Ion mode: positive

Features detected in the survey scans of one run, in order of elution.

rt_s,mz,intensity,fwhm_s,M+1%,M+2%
242,412.777,2.4e3,25,-,-
242,282.907,3.5e3,5,-,-
242,399.771,3.3e3,9,-,-
243,738.050,2.7e3,2,124,-
243,236.999,2.6e3,39,-,-
243,414.336,7.1e3,2,27,-
243,779.731,2.7e3,2,138,-
244,344.873,3.1e3,3,-,-
244,750.539,2.2e3,26,-,-
246,257.979,5.1e3,4,-,-
246,218.974,2.1e3,9,-,-
248,296.119,4.4e3,3,-,-
248,299.111,7.9e3,3,-,-
248,776.095,2.5e3,3,90,-
248,987.705,2.3e3,2,-,-
248,787.610,2.2e3,6,-,-
248,988.587,5.9e3,4,-,-
249,988.765,5.5e3,4,-,-
249,992.108,2.1e3,3,-,-
250,375.234,3.1e3,3,-,-
250,810.605,4.6e3,4,-,-
251,761.588,3.1e3,75,-,-
251,245.920,2.2e3,3,-,-
252,213.146,3.9e3,3,-,-
252,990.941,2.3e3,3,-,-
253,471.183,9.4e3,2,18,-
253,257.975,5.1e3,10,-,-
253,261.110,6.9e3,3,-,-
253,357.137,3.6e3,3,-,-
253,266.174,2.7e3,2,-,-
253,247.894,2.2e3,5,-,-
254,226.178,3.4e3,2,-,-
254,373.214,2.1e3,3,-,-
255,307.179,7.0e3,3,25,-
256,314.136,4.8e3,3,-,-
256,759.570,2.2e3,10,-,-
256,810.602,2.1e3,1,-,-
256,290.074,8.2e3,3,15,49
256,356.077,2.6e3,3,-,-
256,439.161,3.3e3,3,-,-
257,239.969,8.6e3,4,-,-
258,202.216,6.2e3,2,-,-
258,398.342,3.8e3,2,-,-
259,163.075,3.3e3,3,-,-
259,987.991,2.6e3,2,-,-
260,247.891,2.1e3,3,-,-
261,199.184,6.9e3,3,-,-
261,262.236,6.8e3,3,-,-
261,282.907,3.7e3,9,-,-
261,249.915,2.1e3,2,-,-
261,918.222,2.7e3,4,-,-
262,257.979,5.1e3,5,-,-
262,245.914,2.4e3,14,-,-
262,249.918,2.5e3,3,-,-
264,232.927,8.9e3,263,-,-
264,245.138,8.7e3,3,-,-
264,244.229,3.1e3,3,-,-
264,226.215,3.0e3,3,-,-
264,118.065,7.9e3,20,-,-
264,163.075,4.4e3,3,-,-
264,219.896,3.9e3,76,-,-
264,323.081,3.1e3,3,-,-
264,229.139,2.4e3,4,-,-
264,239.966,9.8e3,142,-,-
264,125.037,2.2e3,112,-,-
265,282.903,3.9e3,5,-,-
265,216.101,3.3e3,3,-,-
266,219.899,3.6e3,2,-,-
266,210.186,3.2e3,3,-,-
267,118.121,8.0e3,3,-,-
267,330.198,2.7e3,2,-,-
267,187.055,2.2e3,61,-,-
267,218.974,2.1e3,2,-,-
268,272.933,9.1e3,12,-,-
269,344.874,3.3e3,25,-,-
269,257.975,4.8e3,6,-,-
270,245.914,2.5e3,6,-,-
270,192.137,3.3e3,3,-,-
271,198.940,1.2e4,115,-,-
271,318.879,9.8e3,1,-,-
271,188.918,6.8e3,1,-,-
271,375.211,4.8e3,1,-,-
271,100.113,3.9e3,1,-,-
271,169.046,5.1e3,126,-,-
271,90.526,5.0e3,143,-,-
272,256.954,3.5e3,42,-,-
272,181.122,3.5e3,3,-,-
272,353.144,2.8e3,3,-,-
272,274.965,2.4e3,10,-,-
272,118.065,8.5e3,7,-,-
272,218.151,4.2e3,162,-,-
272,147.035,2.5e3,50,-,-
273,247.894,2.2e3,14,-,-
273,557.221,3.0e3,3,-,-
274,239.966,9.8e3,6,-,-
274,225.914,2.3e3,3,-,-
275,103.955,2.2e3,59,-,-
275,259.094,2.6e3,3,-,-
276,287.173,1.0e4,3,-,-
276,265.193,4.0e3,3,-,-
277,231.907,5.7e3,163,-,-
277,257.979,4.7e3,6,-,-
277,249.918,2.2e3,6,-,-
277,367.135,9.0e3,3,18,-
278,56.966,2.2e3,212,-,-
278,251.178,2.2e3,4,-,-
278,167.549,3.2e3,142,-,-
280,362.192,4.8e3,3,19,-
280,301.076,4.0e3,39,-,-
281,118.122,8.4e3,4,-,-
281,229.142,2.2e3,6,-,-
281,239.969,9.7e3,7,-,-
281,171.992,4.0e3,187,-,-
282,168.023,2.8e3,180,-,-
283,247.176,2.4e3,2,-,-
283,344.212,5.2e3,3,27,-
283,257.979,4.7e3,3,-,-
284,308.125,6.0e3,3,-,-
284,156.041,5.1e3,242,-,-
284,282.907,4.3e3,22,-,-
284,270.168,2.4e3,3,-,-
285,225.914,2.6e3,4,-,-
285,176.554,2.9e3,123,-,-
285,208.943,4.6e3,157,-,-
286,177.953,2.5e3,70,-,-
286,247.891,2.4e3,3,-,-
287,118.066,9.1e3,5,-,-
287,236.999,2.9e3,82,-,-
287,249.918,2.2e3,3,-,-
287,359.289,7.0e3,2,18,-
287,206.189,2.2e3,2,-,-
287,260.169,7.7e3,4,-,-
287,257.975,5.0e3,7,-,-
288,118.122,9.1e3,4,-,-
288,219.896,4.2e3,18,-,-
288,344.874,3.4e3,58,-,-
288,239.966,1.0e4,22,-,-
288,274.965,2.4e3,5,-,-
288,229.139,2.1e3,6,-,-
289,90.507,4.0e3,2,-,-
289,256.954,3.3e3,12,-,-
290,184.002,1.1e4,291,-,-
290,118.065,9.1e3,2,-,-
290,216.950,3.2e3,235,-,-
290,217.107,2.5e3,3,-,-
291,118.121,9.3e3,2,-,-
291,257.979,4.6e3,3,-,-
291,309.132,4.5e3,3,-,-
292,231.907,5.6e3,19,-,-
292,219.896,4.4e3,11,-,-
292,255.157,4.3e3,3,-,-
292,365.273,3.7e3,3,-,-
292,343.294,2.2e3,3,-,-
292,240.235,2.1e3,3,-,-
292,239.969,9.8e3,3,-,-
293,126.993,3.6e3,4,-,-
293,215.921,2.4e3,8,-,-
293,73.532,2.9e3,108,-,-
294,282.907,4.0e3,8,-,-
294,171.140,3.4e3,2,-,-
294,350.140,3.0e3,3,-,-
294,229.142,2.2e3,8,-,-
294,256.263,3.2e3,3,-,-
295,90.526,4.5e3,3,-,-
295,129.979,3.2e3,242,-,-
295,245.914,2.6e3,22,-,-
295,703.576,2.2e3,35,-,-
295,247.894,2.1e3,6,-,-
296,249.918,2.2e3,3,-,-
297,318.300,4.2e3,3,21,-
297,185.115,3.6e3,9,-,-
298,344.219,4.0e3,3,-,-
299,245.077,5.6e3,3,-,-
299,616.172,5.2e3,4,35,-
299,358.227,3.5e3,3,-,-
299,149.021,2.5e3,2,-,-
299,385.305,8.0e3,3,22,-
299,288.291,7.1e3,8,18,-
300,247.891,2.3e3,8,-,-
300,256.954,3.5e3,79,-,-
300,176.971,3.0e3,164,-,-
300,137.987,2.3e3,91,-,-
301,316.055,1.1e4,2,-,-
301,280.098,7.8e3,2,-,-
301,345.884,7.2e3,2,-,-
301,231.911,7.0e3,4,-,-
301,229.142,2.7e3,10,-,-
301,272.933,9.9e3,49,-,-
301,151.035,6.6e3,257,-,-
301,173.929,2.6e3,255,-,-
302,247.894,2.5e3,5,-,-
302,219.899,3.7e3,3,-,-
302,272.257,7.3e3,3,17,-
303,254.249,4.6e3,2,-,-
303,260.238,3.1e3,1,-,-
303,118.065,1.0e4,13,-,-
304,225.914,2.5e3,3,-,-
304,257.979,4.4e3,5,-,-
304,790.554,2.4e3,32,-,-
305,225.911,2.6e3,8,-,-
306,158.961,8.4e3,161,-,-
306,443.232,6.9e3,3,27,-
306,219.896,4.1e3,11,-,-
306,491.229,1.0e4,2,24,57
306,535.205,4.4e3,3,26,108
306,247.894,2.5e3,2,-,-
307,318.107,6.3e3,3,12,43
308,329.230,2.2e3,3,-,-
308,82.014,3.8e3,222,-,-
309,118.122,1.0e4,5,-,-
310,348.215,4.3e3,3,25,-
310,348.988,4.3e3,4,-,-
310,350.986,3.8e3,4,-,-
310,329.002,2.5e3,4,-,-
310,251.000,2.3e3,4,-,-
310,327.008,2.7e3,4,-,-
310,229.139,2.3e3,3,-,-
311,214.252,8.6e3,3,-,-
312,419.240,2.6e3,3,-,-
312,247.894,2.2e3,4,-,-
312,126.993,4.2e3,3,-,-
312,229.142,2.3e3,6,-,-
312,256.299,6.0e3,3,19,-
312,274.273,2.2e3,26,-,-
313,239.969,9.9e3,3,-,-
313,288.291,2.2e3,3,-,-
313,225.911,2.8e3,6,-,-
314,231.910,5.0e3,3,-,-
314,260.925,3.2e3,126,-,-
314,147.035,2.4e3,15,-,-
314,208.943,4.6e3,157,-,-
314,228.270,3.9e3,3,-,-
314,603.533,2.5e3,59,-,-
315,344.280,8.3e3,3,15,-
315,282.903,4.2e3,8,-,-
315,261.110,2.8e3,27,-,-
315,245.914,2.2e3,6,-,-
315,627.540,3.1e3,2,-,-
315,215.924,2.3e3,3,-,-
316,231.907,5.7e3,15,-,-
316,257.975,4.2e3,3,-,-
317,238.216,4.9e3,3,-,-
317,247.894,2.3e3,8,-,-
317,229.139,2.3e3,7,-,-
318,126.989,4.1e3,197,-,-
318,839.662,3.3e3,3,-,-
318,839.261,2.8e3,3,-,-
318,839.463,3.3e3,3,-,-
318,301.076,3.1e3,10,-,-
318,245.914,2.3e3,3,-,-
318,839.860,2.4e3,3,-,-
319,370.350,2.5e3,3,-,-
319,219.899,3.8e3,3,-,-
319,174.127,1.1e4,3,14,-
319,169.976,2.7e3,102,-,-
320,225.911,2.9e3,7,-,-
320,209.190,4.1e3,5,21,-
320,280.263,3.4e3,3,-,-
320,213.139,2.2e3,3,-,-
320,215.927,2.2e3,3,-,-
321,118.065,1.0e4,16,10,-
321,168.028,3.3e3,2,-,-
322,324.236,5.4e3,3,25,-
322,399.766,2.2e3,2,-,-
323,245.914,2.1e3,9,-,-
323,301.076,2.8e3,6,-,-
323,229.142,2.5e3,8,-,-
324,118.122,9.7e3,4,-,-
324,112.978,1.1e4,265,-,-
324,282.903,4.0e3,7,-,-
325,453.170,5.7e3,6,26,-
325,514.317,3.9e3,3,30,-
325,415.211,6.2e3,3,-,-
325,217.104,2.3e3,3,-,-
326,237.002,2.3e3,3,-,-
326,362.173,5.4e3,3,-,-
327,370.294,4.7e3,2,-,-
327,217.107,2.2e3,3,-,-
327,325.138,9.5e3,3,20,-
327,159.076,8.6e3,3,-,-
327,307.127,8.2e3,3,19,-
327,482.320,5.9e3,3,33,-
327,521.216,5.2e3,3,31,-
327,230.119,3.8e3,2,-,-
328,443.269,2.1e3,2,-,-
328,257.979,3.7e3,6,-,-
328,301.133,3.1e3,2,-,-
329,282.907,3.9e3,6,-,-
329,337.234,4.3e3,5,-,-
330,293.210,7.9e3,6,17,-
330,435.316,2.8e3,2,-,-
330,468.307,2.4e3,3,28,-
330,457.230,5.0e3,3,28,-
330,395.325,4.4e3,3,34,-
331,88.953,1.2e4,3,-,-
331,280.098,7.5e3,1,-,-
331,345.883,7.2e3,3,-,-
331,77.039,2.9e3,1,-,-
331,212.073,2.7e3,1,-,-
331,61.008,5.7e3,218,-,-
331,311.148,2.3e3,3,-,-
331,539.207,1.4e4,3,21,-
332,257.975,3.8e3,3,-,-
332,531.265,2.4e3,3,-,-
333,258.278,3.7e3,3,17,-
333,256.168,2.5e3,3,-,-
334,154.004,2.8e3,124,-,-
334,215.924,2.2e3,1,-,-
334,239.966,9.9e3,54,-,-
334,73.532,2.9e3,57,-,-
335,257.979,3.9e3,6,-,-
335,229.139,2.3e3,5,-,-
335,245.914,2.2e3,4,-,-
335,118.121,1.1e4,2,-,-
336,272.933,8.6e3,20,-,-
336,455.383,1.4e4,3,25,5
336,603.534,2.7e3,72,-,-
337,375.217,2.9e3,3,-,-
337,382.315,1.0e4,3,21,-
337,175.131,6.1e3,3,-,-
337,260.925,2.6e3,12,-,-
337,321.130,3.2e3,3,24,-
337,247.894,2.4e3,8,-,-
337,490.293,2.2e3,3,-,-
338,338.105,1.1e4,2,14,-
338,104.107,7.0e3,3,-,-
338,225.911,3.2e3,20,-,-
339,194.150,6.5e3,3,-,-
340,396.310,3.1e3,3,-,-
340,627.532,3.7e3,123,-,-
340,452.276,2.1e3,3,-,-
340,231.907,5.1e3,42,-,-
341,384.293,3.2e3,3,25,-
341,389.252,2.4e3,3,-,-
341,494.321,7.1e3,3,21,-
341,446.313,2.3e3,3,-,-
341,350.254,5.4e3,5,28,-
341,446.306,2.5e3,2,-,-
341,149.081,2.3e3,5,-,-
341,266.641,2.1e3,3,-,-
342,118.121,1.1e4,3,-,-
342,241.175,2.4e3,3,-,-
344,284.295,9.5e3,3,-,-
345,300.289,1.3e4,3,18,-
345,284.292,9.8e3,3,-,-
345,149.060,4.2e3,3,-,-
345,266.284,3.8e3,3,-,-
345,252.269,2.7e3,3,-,-
345,441.212,2.6e3,3,18,-
345,301.296,2.2e3,2,-,-
345,322.272,4.0e3,3,22,-
345,217.101,2.8e3,5,-,-
345,264.268,2.3e3,3,-,-
346,358.166,3.2e3,3,-,-
346,363.147,2.4e3,3,-,-
346,118.064,1.0e4,6,-,-
347,416.338,5.1e3,3,-,-
347,257.979,3.4e3,5,-,-
347,82.014,3.0e3,7,-,-
348,266.638,1.4e4,3,26,-
348,516.307,5.8e3,3,26,-
348,578.276,4.1e3,3,29,-
348,478.291,1.1e4,7,23,-
348,242.282,5.2e3,4,-,-
348,337.270,5.1e3,5,-,-
348,374.319,4.3e3,3,24,-
348,82.016,3.2e3,32,-,-
348,308.615,2.5e3,3,32,-
349,242.285,4.7e3,4,-,-
349,225.911,3.3e3,8,-,-
349,337.275,4.5e3,8,30,-
350,502.292,1.1e4,4,22,-
350,282.907,3.8e3,19,-,-
350,398.316,2.4e3,3,-,-
350,435.283,2.9e3,10,-,-
351,277.236,4.9e3,3,-,-
351,304.300,8.9e3,3,23,-
351,258.278,7.0e3,3,16,-
351,359.236,2.3e3,3,-,-
351,260.925,2.2e3,11,-,-
352,325.197,2.2e3,3,-,-
352,247.894,2.1e3,9,-,-
352,527.131,1.2e4,3,21,11
352,528.129,2.7e3,3,46,-
352,256.299,4.0e3,3,-,-
352,437.189,2.8e3,9,-,-
353,337.271,2.8e3,3,-,-
353,526.295,5.4e3,3,-,-
353,450.290,2.2e3,4,30,-
354,284.295,7.6e3,3,-,-
354,270.625,2.9e3,3,-,-
354,540.238,2.6e3,3,-,-
354,361.272,6.4e3,3,24,-
354,279.647,3.8e3,3,-,-
354,200.200,2.2e3,4,-,-
355,520.341,1.3e4,3,23,7
355,497.196,2.3e3,3,23,-
355,524.276,2.2e3,3,33,-
355,291.650,3.7e3,3,40,-
356,291.646,4.0e3,3,37,-
